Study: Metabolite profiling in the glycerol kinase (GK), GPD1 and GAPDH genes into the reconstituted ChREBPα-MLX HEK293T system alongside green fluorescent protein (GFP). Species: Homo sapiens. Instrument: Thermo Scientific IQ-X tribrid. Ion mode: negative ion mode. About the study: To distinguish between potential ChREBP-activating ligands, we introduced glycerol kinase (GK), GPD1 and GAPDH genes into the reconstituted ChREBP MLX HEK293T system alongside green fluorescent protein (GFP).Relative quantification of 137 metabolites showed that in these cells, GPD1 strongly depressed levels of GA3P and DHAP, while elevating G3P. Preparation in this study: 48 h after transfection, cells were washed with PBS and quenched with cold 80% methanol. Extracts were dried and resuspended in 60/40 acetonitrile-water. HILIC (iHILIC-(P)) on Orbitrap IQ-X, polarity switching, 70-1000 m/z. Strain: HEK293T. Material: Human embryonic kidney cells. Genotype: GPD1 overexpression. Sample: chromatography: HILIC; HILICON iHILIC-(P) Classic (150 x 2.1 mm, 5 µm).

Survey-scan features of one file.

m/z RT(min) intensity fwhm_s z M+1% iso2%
246.968 9.01 9.9e4 8 - - -
489.993 9.01 6.8e4 9 1 13 -
150.980 9.01 6.1e4 9 - - -
228.957 9.01 2.8e4 9 - - -
511.962 9.01 2.6e4 9 - - -
324.945 9.01 2.1e4 6 - - -
325.071 9.03 7.8e4 8 1 11 -
268.916 9.03 7.4e4 6 - - -
459.031 9.03 4.1e4 8 - - -
341.004 9.03 3.1e4 6 - - -
416.060 9.03 2.8e4 6 - - -
435.146 9.03 2.6e4 8 - - -
266.968 9.03 2.6e4 8 - - -
429.020 9.03 2.5e4 6 - - -
305.045 9.03 1.8e4 28 - - -
326.934 9.03 1.6e4 5 - - -
282.020 9.06 2.4e5 8 2 18 -
319.044 9.06 1.5e5 8 1 11 -
345.034 9.06 1.1e5 6 1 10 -
603.003 9.06 5.9e4 9 1 21 11
606.074 9.06 5.3e4 12 1 23 -
587.029 9.06 2.9e4 9 1 20 -
591.044 9.06 2.2e4 9 - - -
141.261 9.06 2.0e4 9 - - -
265.148 9.09 8.9e4 22 1 13 4
196.895 9.09 5.2e4 22 - - -
200.986 9.09 3.8e4 12 - - -
700.980 9.09 2.4e4 11 - - -
480.981 9.11 2.1e5 8 1 13 5
250.972 9.11 3.7e4 8 2 26 -
150.971 9.11 3.1e4 8 - - -
441.191 9.11 2.8e4 9 1 20 -
158.009 9.11 2.4e4 14 - - -
502.951 9.14 6.0e4 9 1 22 17
209.030 9.14 2.1e4 8 - - -
401.015 9.14 1.5e4 9 - - -
275.088 9.14 1.4e4 9 - - -
149.009 9.16 2.1e5 8 1 4 -
118.999 9.16 1.6e5 9 - - -
184.002 9.16 5.8e4 8 - - -
316.026 9.16 4.7e4 8 - - -
125.036 9.16 1.6e4 49 - - -
75.009 9.19 3.2e4 16 - - -
101.024 9.22 1.4e5 19 - - -
80.965 9.22 6.3e4 31 - - -
289.115 9.22 3.3e4 8 - - -
124.007 9.22 2.0e4 19 - - -
103.999 9.22 2.0e4 17 - - -
330.059 9.22 1.9e4 9 - - -
362.051 9.24 1.9e5 8 1 9 -
116.960 9.24 1.2e5 42 - - -
205.035 9.24 6.6e4 9 1 7 -
165.019 9.24 3.9e4 57 - - -
93.035 9.24 2.1e4 38 - - -
194.906 9.27 6.4e4 13 - - -
536.068 9.27 6.2e4 8 1 18 -
424.076 9.27 3.1e4 6 1 31 -
114.020 9.27 2.2e4 54 - - -
116.929 9.27 2.2e4 20 - - -
172.958 9.27 2.1e4 28 - - -
96.977 9.27 1.9e4 28 - - -
123.902 9.27 1.9e4 25 - - -
346.125 9.27 1.5e4 6 - - -
272.883 9.27 1.5e4 13 - - -
347.109 9.27 1.5e4 6 - - -
154.966 9.30 5.6e4 19 - - -
347.029 9.30 2.2e4 8 - - -
134.895 9.30 2.1e4 22 - - -
272.000 9.32 1.7e5 8 1 7 5
440.950 9.32 1.8e4 8 - - -
250.973 9.35 2.0e5 8 1 3 -
519.052 9.35 7.5e4 6 - - -
606.074 9.35 6.2e4 6 1 19 -
219.563 9.35 6.1e4 8 - - -
663.024 9.35 4.6e4 6 - - -
356.999 9.35 4.1e4 9 - - -
440.132 9.35 4.1e4 9 1 22 -
210.029 9.35 3.4e4 6 - - -
358.947 9.35 2.4e4 8 - - -
323.028 9.35 2.1e4 9 - - -
442.974 9.35 1.6e4 9 - - -
131.046 9.37 1.5e5 8 - - -
152.002 9.37 3.1e4 6 - - -
199.001 9.37 2.6e4 9 - - -
317.099 9.40 1.8e5 8 1 13 -
325.071 9.40 1.1e5 6 1 9 -
275.088 9.40 8.8e4 8 - - -
787.987 9.40 3.4e4 6 - - -
333.094 9.40 3.2e4 8 - - -
465.476 9.40 2.7e4 8 2 36 -
766.017 9.40 2.1e4 6 - - -
138.971 9.43 1.1e5 11 - - -
89.027 9.43 1.1e5 6 - - -
308.978 9.43 8.8e4 8 - - -
211.001 9.43 4.7e4 8 - - -
209.030 9.43 2.8e4 9 - - -
128.040 9.43 2.1e4 14 - - -
770.024 9.43 1.8e4 8 - - -
652.170 9.43 1.5e4 8 - - -
748.054 9.43 1.5e4 8 - - -
